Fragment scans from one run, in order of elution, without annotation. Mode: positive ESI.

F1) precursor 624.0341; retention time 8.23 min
* 331.953/25
* 393.971/38
* 455.985/35
* 475.993/39
* 477.988/57
* 540.005/154
* 541.008/23
* 558.014/50
* 622.029/999
* 624.033/28

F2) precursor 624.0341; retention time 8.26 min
* 393.972/44
* 413.976/34
* 415.973/23
* 455.988/30
* 475.994/36
* 477.989/53
* 540.005/130
* 558.017/46
* 622.029/999
* 624.031/22

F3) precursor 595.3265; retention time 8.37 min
* 190.852/94
* 317.141/652
* 318.145/109
* 323.155/173
* 335.152/999
* 336.158/221
* 353.165/274
* 539.256/171
* 540.272/149
* 595.328/124

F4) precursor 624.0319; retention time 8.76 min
* 393.969/43
* 413.976/27
* 455.985/33
* 475.995/33
* 477.987/64
* 540.005/140
* 541.005/27
* 558.016/51
* 622.028/999
* 624.032/31

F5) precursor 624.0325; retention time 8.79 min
* 393.971/47
* 413.978/29
* 415.971/30
* 455.987/33
* 475.994/45
* 477.989/52
* 540.005/149
* 558.016/62
* 622.029/999
* 624.033/36

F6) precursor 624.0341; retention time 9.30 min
* 331.954/25
* 393.968/39
* 413.976/26
* 415.974/28
* 455.986/36
* 475.992/35
* 477.989/71
* 540.005/161
* 558.017/41
* 622.029/999

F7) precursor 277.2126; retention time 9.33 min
* 123.118/135
* 136.010/138
* 149.023/999
* 165.978/142
* 176.068/162
* 191.082/138
* 193.980/133
* 210.921/138
* 216.922/178
* 275.147/142

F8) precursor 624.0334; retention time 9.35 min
* 331.954/33
* 393.969/40
* 413.976/31
* 415.971/26
* 455.986/39
* 475.993/33
* 477.990/57
* 540.006/151
* 558.015/49
* 622.030/999

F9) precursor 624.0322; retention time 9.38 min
* 331.952/18
* 393.969/29
* 413.976/27
* 455.985/21
* 475.993/30
* 477.989/52
* 540.005/122
* 558.017/43
* 622.028/999
* 624.031/21

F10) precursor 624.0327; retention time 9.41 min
* 331.954/21
* 393.969/31
* 415.971/26
* 455.988/26
* 475.992/30
* 477.987/46
* 540.005/128
* 558.014/51
* 622.029/999
* 624.032/25

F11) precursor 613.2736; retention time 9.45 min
* 231.066/50
* 245.078/72
* 301.139/526
* 301.883/50
* 302.139/66
* 335.124/999
* 335.170/83
* 336.128/278
* 337.129/52
* 404.933/52

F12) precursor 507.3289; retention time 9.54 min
* 192.946/117
* 221.141/128
* 236.929/118
* 248.943/124
* 251.030/172
* 259.115/134
* 286.118/118
* 301.137/164
* 320.031/132
* 507.327/999

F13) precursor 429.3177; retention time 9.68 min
* 188.839/85
* 190.992/92
* 245.081/75
* 255.137/71
* 300.045/72
* 341.234/115
* 355.127/88
* 385.211/83
* 402.361/82
* 429.318/999

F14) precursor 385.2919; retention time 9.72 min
* 131.947/91
* 168.864/84
* 211.037/87
* 305.090/127
* 321.217/134
* 339.218/96
* 343.139/85
* 345.235/92
* 357.228/110
* 385.293/999

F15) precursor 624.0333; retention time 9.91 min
* 331.954/24
* 393.971/44
* 415.972/24
* 475.993/44
* 477.990/55
* 540.006/128
* 541.010/30
* 558.016/53
* 622.030/999
* 624.034/25

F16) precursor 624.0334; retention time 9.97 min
* 351.958/23
* 393.970/32
* 455.986/47
* 475.994/33
* 477.990/55
* 540.006/150
* 541.009/32
* 558.016/47
* 622.029/999
* 624.034/29

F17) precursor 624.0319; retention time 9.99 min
* 289.942/28
* 393.970/43
* 413.976/30
* 415.971/27
* 455.988/37
* 475.993/41
* 477.988/63
* 540.006/168
* 558.016/64
* 622.029/999

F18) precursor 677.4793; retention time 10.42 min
* 239.124/98
* 242.004/87
* 285.274/106
* 316.888/85
* 321.163/109
* 366.187/84
* 396.078/97
* 555.325/91
* 633.051/90
* 677.476/999

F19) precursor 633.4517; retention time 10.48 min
* 235.167/107
* 323.254/111
* 457.083/104
* 459.692/117
* 460.523/106
* 529.659/103
* 584.944/99
* 622.040/111
* 631.012/103
* 633.450/999

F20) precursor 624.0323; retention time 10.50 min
* 393.970/31
* 413.976/21
* 455.986/25
* 475.993/32
* 477.988/58
* 540.005/138
* 541.008/22
* 558.016/48
* 622.029/999
* 624.033/29

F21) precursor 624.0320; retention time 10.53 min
* 393.971/41
* 413.977/29
* 415.973/25
* 455.987/33
* 475.993/39
* 477.987/73
* 540.005/134
* 558.015/43
* 622.029/999
* 624.031/24

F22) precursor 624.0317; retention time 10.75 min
* 393.970/29
* 413.976/19
* 415.972/23
* 455.987/26
* 475.994/31
* 477.990/34
* 540.005/125
* 558.015/38
* 622.029/999
* 624.035/24

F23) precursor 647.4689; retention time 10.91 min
* 184.081/82
* 215.073/79
* 316.959/98
* 322.254/76
* 346.790/87
* 363.261/79
* 479.741/80
* 558.586/80
* 613.480/79
* 647.471/999

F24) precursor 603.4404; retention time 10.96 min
* 219.035/70
* 389.248/129
* 414.165/58
* 436.954/57
* 465.936/53
* 494.967/58
* 563.371/77
* 567.183/55
* 601.189/58
* 603.443/999

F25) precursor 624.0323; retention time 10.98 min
* 331.954/25
* 393.971/39
* 455.986/29
* 475.992/34
* 477.987/51
* 540.005/138
* 541.008/27
* 558.015/45
* 622.029/999
* 624.032/24

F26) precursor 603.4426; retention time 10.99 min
* 301.835/91
* 321.234/90
* 326.241/105
* 327.215/87
* 331.210/137
* 384.732/92
* 389.251/141
* 534.768/95
* 557.153/90
* 603.445/999

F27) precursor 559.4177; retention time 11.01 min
* 125.057/44
* 164.032/50
* 197.896/52
* 211.086/44
* 369.768/48
* 457.087/47
* 493.054/45
* 551.257/49
* 557.374/46
* 559.415/999

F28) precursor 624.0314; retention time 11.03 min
* 393.969/45
* 415.973/24
* 455.988/31
* 475.992/35
* 477.989/46
* 540.005/135
* 541.008/27
* 558.015/57
* 622.029/999
* 624.033/25

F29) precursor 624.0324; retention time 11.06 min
* 331.952/26
* 393.969/34
* 413.976/30
* 455.986/29
* 475.993/36
* 477.988/58
* 540.005/137
* 558.017/40
* 622.029/999
* 624.034/33

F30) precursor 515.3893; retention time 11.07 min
* 128.966/75
* 135.927/79
* 293.062/74
* 304.073/79
* 314.903/77
* 323.189/74
* 327.981/89
* 371.862/80
* 404.289/78
* 515.389/999

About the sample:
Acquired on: maXis
Sample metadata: method: aqueous extract, maXis; run type: blank
Project: Human dataset
